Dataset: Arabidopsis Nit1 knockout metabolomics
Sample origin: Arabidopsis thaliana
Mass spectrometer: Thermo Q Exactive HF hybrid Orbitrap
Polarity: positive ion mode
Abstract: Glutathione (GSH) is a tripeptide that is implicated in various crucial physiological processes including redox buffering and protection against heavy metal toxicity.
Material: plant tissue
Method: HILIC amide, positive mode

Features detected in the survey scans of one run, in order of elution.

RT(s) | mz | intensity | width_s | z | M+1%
753 | 118.0864 | 3.0e6 | 4 | - | -
753 | 118.0653 | 1.8e6 | 8 | - | -
753 | 61.0400 | 1.8e6 | 6 | 1 | 1
753 | 74.0602 | 1.1e6 | 14 | - | -
754 | 84.0445 | 1.7e6 | 8 | - | -
754 | 102.0551 | 1.1e6 | 8 | - | -
757 | 118.0864 | 2.8e6 | 4 | - | -
757 | 116.0708 | 9.9e5 | 5 | - | -
758 | 130.0500 | 2.3e6 | 4 | - | -
758 | 61.0399 | 1.7e6 | 3 | - | -
758 | 118.0653 | 1.6e6 | 3 | - | -
761 | 88.0758 | 5.6e6 | 4 | - | -
761 | 118.0653 | 1.7e6 | 5 | - | -
763 | 88.0758 | 5.5e6 | 4 | - | -
764 | 146.1653 | 6.2e6 | 6 | - | -
764 | 118.0864 | 2.8e6 | 4 | - | -
764 | 74.0965 | 1.7e6 | 3 | - | -
765 | 146.0812 | 1.4e6 | 12 | - | -
768 | 88.0758 | 5.4e6 | 10 | - | -
768 | 118.0864 | 2.8e6 | 4 | - | -
768 | 84.0445 | 1.5e6 | 12 | - | -
769 | 74.0965 | 1.6e6 | 6 | - | -
769 | 118.0654 | 1.5e6 | 3 | - | -
769 | 146.1653 | 4.5e6 | 16 | - | -
770 | 61.0399 | 1.7e6 | 4 | - | -
770 | 130.0501 | 2.3e6 | 34 | - | -
772 | 118.0653 | 1.7e6 | 7 | - | -
773 | 61.0399 | 1.5e6 | 2 | - | -
775 | 147.0765 | 1.1e6 | 27 | - | -
775 | 118.0864 | 2.3e6 | 6 | - | -
775 | 61.0400 | 1.7e6 | 5 | - | -
778 | 141.0006 | 1.9e6 | 126 | 1 | 7
779 | 118.0864 | 2.2e6 | 4 | - | -
779 | 118.0653 | 1.7e6 | 4 | - | -
780 | 118.0654 | 1.7e6 | 2 | - | -
780 | 61.0400 | 1.6e6 | 4 | - | -
782 | 88.0758 | 5.0e6 | 3 | - | -
782 | 118.0864 | 2.1e6 | 6 | - | -
782 | 118.0653 | 1.8e6 | 4 | - | -
782 | 84.0446 | 1.5e6 | 19 | - | -
782 | 146.0813 | 1.3e6 | 7 | - | -
782 | 74.0602 | 9.7e5 | 9 | - | -
784 | 61.0400 | 1.5e6 | 2 | - | -
786 | 61.0400 | 1.7e6 | 9 | - | -
786 | 146.0813 | 1.3e6 | 2 | - | -
786 | 74.0966 | 1.4e6 | 4 | - | -
787 | 118.0864 | 1.9e6 | 5 | - | -
787 | 88.0759 | 4.8e6 | 5 | - | -
790 | 88.0759 | 4.8e6 | 3 | - | -
791 | 74.0966 | 1.5e6 | 5 | - | -
791 | 146.0813 | 1.3e6 | 2 | - | -
792 | 147.0766 | 1.2e6 | 20 | - | -
792 | 118.0864 | 2.1e6 | 3 | - | -
792 | 74.0966 | 1.4e6 | 2 | - | -
793 | 118.0653 | 2.0e6 | 27 | - | -
793 | 61.0400 | 1.6e6 | 3 | - | -
793 | 146.0813 | 1.2e6 | 6 | 1 | 10
793 | 88.0759 | 4.7e6 | 4 | - | -
794 | 74.0966 | 1.4e6 | 2 | - | -
794 | 118.0864 | 2.0e6 | 5 | - | -
798 | 61.0400 | 1.6e6 | 9 | - | -
798 | 84.0446 | 1.4e6 | 1 | - | -
798 | 146.1653 | 1.8e6 | 10 | - | -
800 | 88.0758 | 4.7e6 | 16 | - | -
800 | 130.0501 | 2.2e6 | 21 | - | -
800 | 146.0813 | 1.4e6 | 6 | - | -
806 | 74.0965 | 1.4e6 | 12 | 1 | 5
807 | 118.0864 | 1.5e6 | 3 | - | -
807 | 146.0812 | 1.4e6 | 7 | - | -
807 | 84.0445 | 1.3e6 | 9 | - | -
809 | 118.0864 | 1.5e6 | 2 | - | -
809 | 61.0399 | 1.4e6 | 2 | - | -
810 | 74.0967 | 1.0e6 | 1 | - | -
811 | 146.0813 | 1.2e6 | 3 | - | -
813 | 61.0400 | 1.4e6 | 2 | - | -
814 | 118.0864 | 1.4e6 | 2 | - | -
815 | 61.0400 | 1.5e6 | 2 | - | -
816 | 118.0864 | 1.3e6 | 5 | - | -
817 | 88.0758 | 4.2e6 | 9 | - | -
820 | 146.0813 | 1.4e6 | 13 | - | -
820 | 118.0864 | 1.2e6 | 4 | - | -
822 | 84.0445 | 1.3e6 | 14 | - | -
822 | 74.0965 | 1.3e6 | 5 | - | -
823 | 74.0966 | 1.1e6 | 1 | - | -
824 | 61.0400 | 1.4e6 | 5 | - | -
825 | 130.0500 | 2.0e6 | 9 | - | -
825 | 84.0445 | 1.2e6 | 5 | - | -
826 | 88.0758 | 4.2e6 | 3 | - | -
828 | 130.0500 | 2.0e6 | 8 | - | -
829 | 61.0399 | 1.2e6 | 4 | - | -
831 | 61.0400 | 1.3e6 | 3 | - | -
835 | 61.0399 | 1.3e6 | 4 | - | -
836 | 146.0812 | 1.1e6 | 4 | - | -
839 | 61.0399 | 1.1e6 | 3 | - | -
844 | 92.0370 | 1.1e6 | 4 | - | -
845 | 146.0812 | 1.2e6 | 17 | - | -
845 | 61.0399 | 1.1e6 | 6 | - | -
845 | 84.0445 | 1.1e6 | 7 | - | -
845 | 116.0707 | 1.0e6 | 5 | - | -
848 | 146.0636 | 7.2e6 | 5 | - | -
848 | 74.0966 | 1.4e6 | 1 | - | -
848 | 61.0399 | 1.1e6 | 4 | - | -
848 | 92.0370 | 1.2e6 | 2 | - | -
853 | 130.0500 | 2.0e6 | 20 | - | -
853 | 61.0399 | 1.2e6 | 4 | - | -
853 | 88.0758 | 4.1e6 | 4 | - | -
855 | 118.0653 | 2.1e6 | 64 | - | -
858 | 88.0758 | 4.2e6 | 11 | - | -
858 | 130.0500 | 1.8e6 | 7 | - | -
858 | 61.0399 | 1.1e6 | 5 | - | -
859 | 146.0636 | 7.5e6 | 19 | - | -
859 | 92.0370 | 1.2e6 | 4 | - | -
859 | 146.0812 | 1.1e6 | 4 | - | -
860 | 116.0708 | 9.6e5 | 9 | - | -
861 | 74.0965 | 1.9e6 | 5 | 1 | 5
864 | 100.0759 | 8.8e6 | 3 | - | -
865 | 74.0965 | 1.7e6 | 3 | - | -
867 | 130.0500 | 1.5e6 | 2 | - | -
868 | 88.0758 | 4.0e6 | 2 | - | -
872 | 144.9823 | 1.1e6 | 27 | - | -
872 | 88.0758 | 4.0e6 | 6 | - | -
872 | 130.0501 | 1.5e6 | 10 | - | -
874 | 116.0708 | 9.6e5 | 6 | 1 | 8
875 | 118.0653 | 1.7e6 | 3 | - | -
875 | 74.0966 | 1.2e6 | 3 | - | -
876 | 74.0966 | 1.1e6 | 2 | - | -
877 | 88.0758 | 3.9e6 | 6 | - | -
878 | 74.0966 | 1.2e6 | 2 | - | -
879 | 92.0371 | 1.2e6 | 2 | - | -
880 | 118.0653 | 1.6e6 | 2 | - | -
881 | 130.0501 | 1.4e6 | 17 | - | -
883 | 118.0653 | 1.8e6 | 12 | - | -
887 | 74.0965 | 1.1e6 | 5 | - | -
887 | 88.0758 | 3.9e6 | 6 | - | -
889 | 74.0966 | 1.0e6 | 7 | - | -
893 | 88.0759 | 3.9e6 | 4 | - | -
894 | 61.0400 | 9.8e5 | 3 | - | -
897 | 88.0758 | 3.9e6 | 3 | - | -
897 | 92.0370 | 1.1e6 | 2 | - | -
